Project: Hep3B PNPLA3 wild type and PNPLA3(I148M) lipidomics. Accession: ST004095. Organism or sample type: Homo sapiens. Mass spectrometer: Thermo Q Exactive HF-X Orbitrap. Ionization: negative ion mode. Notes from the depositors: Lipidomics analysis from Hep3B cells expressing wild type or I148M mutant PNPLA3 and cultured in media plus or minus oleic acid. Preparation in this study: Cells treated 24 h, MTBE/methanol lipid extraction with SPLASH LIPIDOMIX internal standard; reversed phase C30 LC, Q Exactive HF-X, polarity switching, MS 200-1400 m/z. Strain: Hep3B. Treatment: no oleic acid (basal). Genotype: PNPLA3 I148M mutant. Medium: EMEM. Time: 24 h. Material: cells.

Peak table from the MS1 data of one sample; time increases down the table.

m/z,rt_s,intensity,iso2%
484.9999,725,6.8e4,-
527.4668,725,6.3e4,-
864.4996,725,5.3e4,-
668.5478,726,3.5e5,-
846.5272,726,1.4e5,-
1275.7950,726,1.3e5,-
621.5215,726,1.2e5,-
582.7632,726,1.1e5,-
608.5072,726,1.0e5,-
743.5945,726,9.2e4,-
578.4338,726,7.7e4,-
1498.0817,726,6.0e4,-
295.2278,726,4.6e4,-
655.3623,726,4.5e4,-
888.4980,727,1.5e5,-
582.2438,727,1.2e5,-
226.9657,727,8.6e4,-
1290.0355,727,8.3e4,-
831.6479,727,5.7e4,-
752.8973,727,5.6e4,-
866.5105,727,5.5e4,-
564.4978,727,4.4e4,-
462.3226,727,4.1e4,-
696.4879,728,1.8e5,-
788.5903,728,1.7e5,-
934.6480,728,1.5e5,-
882.4831,728,1.2e5,-
763.6034,728,1.1e5,-
737.6786,728,9.7e4,-
344.9790,728,7.8e4,-
304.9141,728,5.9e4,-
817.5163,728,5.7e4,-
239.0923,728,5.4e4,-
956.4854,728,4.4e4,-
570.5106,729,1.9e5,-
876.5708,729,8.8e4,-
845.5352,729,6.7e4,-
211.0972,729,5.4e4,-
499.4357,729,5.0e4,-
742.5851,729,4.8e4,-
220.8771,729,4.4e4,-
681.6155,729,3.9e4,-
735.5190,730,2.7e5,-
1122.7156,730,1.8e5,-
638.4983,730,1.1e5,-
805.6659,730,7.6e4,-
221.1544,730,7.3e4,-
412.3879,730,4.6e4,-
481.4626,730,1.3e5,-
811.5774,730,1.1e5,-
468.4505,730,5.8e4,-
779.6365,730,5.2e4,-
748.6147,730,4.2e4,-
1559.1124,730,3.7e4,-
763.5396,731,6.7e4,-
970.5020,731,6.1e4,-
964.4866,731,5.4e4,-
312.1719,731,4.8e4,-
794.6327,732,3.6e5,-
902.5157,732,1.7e5,29
896.4985,732,1.2e5,-
877.5743,732,5.0e4,-
725.5124,732,4.4e4,-
596.5266,732,4.2e4,-
815.6046,733,2.4e5,-
875.5669,733,1.6e5,-
880.5326,733,1.4e5,-
742.6324,733,9.0e4,-
715.6124,733,8.4e4,-
795.5867,733,6.0e4,-
990.5666,733,5.0e4,-
994.5203,733,4.7e4,-
267.0099,733,4.5e4,-
825.6342,734,2.6e5,11
249.9636,734,1.5e5,-
769.5726,734,1.2e5,-
1032.4741,734,4.1e4,-
619.4347,734,3.9e4,-
1038.4886,734,3.8e4,-
595.3255,734,3.7e4,-
299.9190,735,1.2e5,-
930.6235,735,6.1e4,-
760.5501,735,5.6e4,-
1410.8477,735,5.0e4,-
860.5911,735,4.7e4,-
232.9864,735,4.3e4,-
219.8783,735,4.1e4,-
212.9788,736,2.6e5,-
226.9782,736,2.3e5,-
902.6024,736,1.2e5,-
384.9353,736,4.5e4,-
762.5369,737,2.3e5,-
271.0160,737,9.1e4,-
407.1689,737,5.6e4,-
310.9309,737,5.2e4,-
313.2385,738,5.1e4,-
1032.5380,738,3.7e4,-
629.4435,738,3.7e4,-
333.0953,738,3.6e4,-
329.0326,738,1.2e5,-
1249.7791,738,7.0e4,-
699.5183,738,4.9e4,-
960.6642,739,8.1e4,-
264.9344,739,4.9e4,-
316.9478,739,4.6e4,-
806.6693,739,4.2e4,-
687.4973,740,2.2e5,13
839.6005,740,2.1e5,-
964.5512,740,1.1e5,-
836.5833,740,6.5e4,-
690.5081,740,5.1e4,-
228.9055,740,4.2e4,-
511.4733,740,3.7e4,-
924.5854,740,3.7e4,-
242.9433,741,1.9e5,-
698.5134,741,9.3e4,-
300.0964,741,8.9e4,-
724.5297,741,8.6e4,-
952.5509,741,5.2e4,-
409.3113,741,4.5e4,-
212.9105,741,3.8e4,-
812.5817,742,2.5e5,-
770.5750,742,7.4e4,-
958.5336,742,6.0e4,-
215.1285,742,3.9e4,-
666.5101,742,3.9e4,-
1207.7679,743,1.2e5,-
241.9960,743,8.6e4,-
598.4974,743,6.8e4,-
910.5785,743,6.7e4,-
834.5735,743,5.9e4,-
523.5095,743,3.7e4,-
439.4157,744,1.7e5,-
453.4314,744,1.6e5,-
625.5164,744,7.1e4,-
297.2434,744,4.6e4,-
946.5812,745,2.2e5,-
562.5198,745,2.1e5,-
808.5114,745,1.7e5,-
762.5666,745,1.7e5,-
860.5435,745,8.6e4,-
713.5128,745,8.5e4,-
914.5353,746,2.1e5,-
1509.1567,746,3.2e5,-
1581.1143,746,1.6e5,-
801.6139,747,1.4e5,-
206.9722,747,1.3e5,-
214.4092,748,3.3e5,-
778.1446,748,3.3e5,-
908.5207,748,3.0e5,-
1614.1662,748,2.4e5,-
1500.0997,748,2.3e5,-
1606.1230,749,2.5e5,-
1535.1729,749,2.3e5,-
796.5496,750,2.0e5,-
812.2835,751,3.6e5,-
302.8304,751,1.9e5,-
805.1435,752,3.5e5,-
248.9730,752,2.1e5,-
1564.2722,753,2.1e5,-
1526.1115,754,3.2e5,-
1577.1418,754,3.1e5,-
918.5552,754,2.7e5,-
201.3946,754,2.6e5,-
807.5414,754,2.2e5,-
744.5203,754,1.9e5,-
807.6304,754,1.8e5,-
886.6117,755,3.4e5,-
1576.1357,755,1.9e5,-
201.4001,756,2.5e5,-
804.4092,757,3.4e5,-
919.5615,758,1.7e5,-
207.6530,758,1.0e5,-
888.5371,759,2.3e5,-
798.9584,759,3.3e5,-
830.5010,759,3.2e5,-
1616.1820,760,2.5e5,-
840.5672,761,3.2e5,-
963.6285,761,3.1e5,-
649.5147,761,2.9e5,-
1450.0829,761,2.2e5,-
831.0326,761,1.6e5,-
940.5505,763,2.8e5,-
1544.0868,764,1.7e5,-
214.4080,765,3.6e5,-
846.4806,765,2.5e5,-
302.8332,765,1.2e5,-
1505.1257,766,3.3e5,-
816.5755,766,2.6e5,-
960.5534,766,1.7e5,-
1451.0858,766,1.6e5,-
716.4646,766,2.9e5,-
793.5808,766,2.7e5,-
242.9433,766,1.2e5,-
755.5445,767,2.7e5,-
742.6013,768,2.4e5,-
805.9978,768,1.9e5,-
742.1531,768,1.5e5,-
483.4419,768,1.1e5,-
1570.1033,769,1.4e5,-
